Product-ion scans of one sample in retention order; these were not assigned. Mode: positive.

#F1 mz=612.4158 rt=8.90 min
ProductMz | Abund
----- | -----
117.096 | 1.5
175.133 | 2.0
186.124 | 1.3
203.055 | 2.2
279.043 | 2.6
313.198 | 1.7
331.221 | 1.5
371.243 | 2.1
389.254 | 3.9
447.296 | 2.2
505.334 | 2.4
563.378 | 2.0
612.416 | 100.0

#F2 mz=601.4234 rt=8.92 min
ProductMz | Abund
----- | -----
108.085 | 36.0
117.091 | 55.4
157.122 | 24.6
175.129 | 34.8
203.044 | 23.8
313.198 | 30.5
325.212 | 26.9
331.211 | 33.1
365.106 | 100.0
371.243 | 31.5
389.251 | 79.2
409.273 | 27.2
447.292 | 87.5
505.338 | 67.8
521.397 | 40.6
543.379 | 57.5
544.381 | 25.5
563.379 | 43.9

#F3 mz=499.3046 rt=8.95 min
ProductMz | Abund
----- | -----
203.053 | 18.4
231.089 | 2.5
335.220 | 17.3
336.226 | 3.1
496.560 | 2.0
499.304 | 100.0

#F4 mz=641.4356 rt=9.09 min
ProductMz | Abund
----- | -----
313.200 | 2.3
389.261 | 2.6
447.298 | 3.4
448.293 | 2.2
505.343 | 3.0
563.363 | 2.5
621.416 | 2.9
641.436 | 100.0

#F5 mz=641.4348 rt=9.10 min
ProductMz | Abund
----- | -----
117.092 | 4.6
186.131 | 2.3
203.054 | 1.7
242.849 | 1.8
278.827 | 1.5
313.196 | 2.3
331.204 | 1.8
389.250 | 5.1
447.297 | 3.4
448.291 | 2.0
505.329 | 4.8
563.379 | 3.0
621.421 | 3.2
622.419 | 1.8
641.437 | 100.0

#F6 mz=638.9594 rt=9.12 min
ProductMz | Abund
----- | -----
115.076 | 30.9
117.091 | 55.0
186.124 | 41.5
331.214 | 35.8
389.253 | 88.3
447.293 | 100.0
505.338 | 80.1
621.422 | 39.4
636.413 | 79.1

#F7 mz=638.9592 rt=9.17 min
ProductMz | Abund
----- | -----
117.088 | 42.9
157.100 | 35.6
331.211 | 31.6
337.103 | 39.3
368.278 | 35.2
389.244 | 53.4
447.293 | 38.9
505.327 | 36.4
576.392 | 76.5
636.407 | 100.0

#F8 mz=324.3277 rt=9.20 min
ProductMz | Abund
----- | -----
83.071 | 6.5
85.031 | 4.7
100.075 | 34.0
138.128 | 5.6
284.288 | 7.2
292.298 | 6.4
322.345 | 11.7
324.327 | 100.0

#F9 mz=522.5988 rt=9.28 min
ProductMz | Abund
----- | -----
197.084 | 3.7
203.055 | 4.7
231.084 | 1.8
270.319 | 2.4
381.335 | 1.7
461.325 | 4.6
520.546 | 1.6
520.594 | 2.4
522.598 | 100.0

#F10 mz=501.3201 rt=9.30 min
ProductMz | Abund
----- | -----
203.053 | 15.6
365.109 | 1.9
501.320 | 100.0

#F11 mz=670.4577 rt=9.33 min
ProductMz | Abund
----- | -----
117.092 | 2.8
157.101 | 1.5
157.121 | 1.6
175.132 | 4.6
186.124 | 2.1
203.055 | 1.4
233.173 | 1.3
331.211 | 1.8
365.108 | 2.3
389.248 | 4.1
447.292 | 3.8
505.331 | 3.6
563.384 | 2.5
621.425 | 3.1
622.034 | 2.5
670.457 | 100.0

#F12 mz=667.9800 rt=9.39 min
ProductMz | Abund
----- | -----
137.008 | 23.9
365.107 | 39.4
605.402 | 32.1
622.026 | 100.0
665.433 | 34.5

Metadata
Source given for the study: food metagenome
MS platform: maXis
Extract: ethanol extraction
Beverage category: fruit
Material: coffee liqueur
Method: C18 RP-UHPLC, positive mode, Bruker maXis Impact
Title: GFOP beverage
Repository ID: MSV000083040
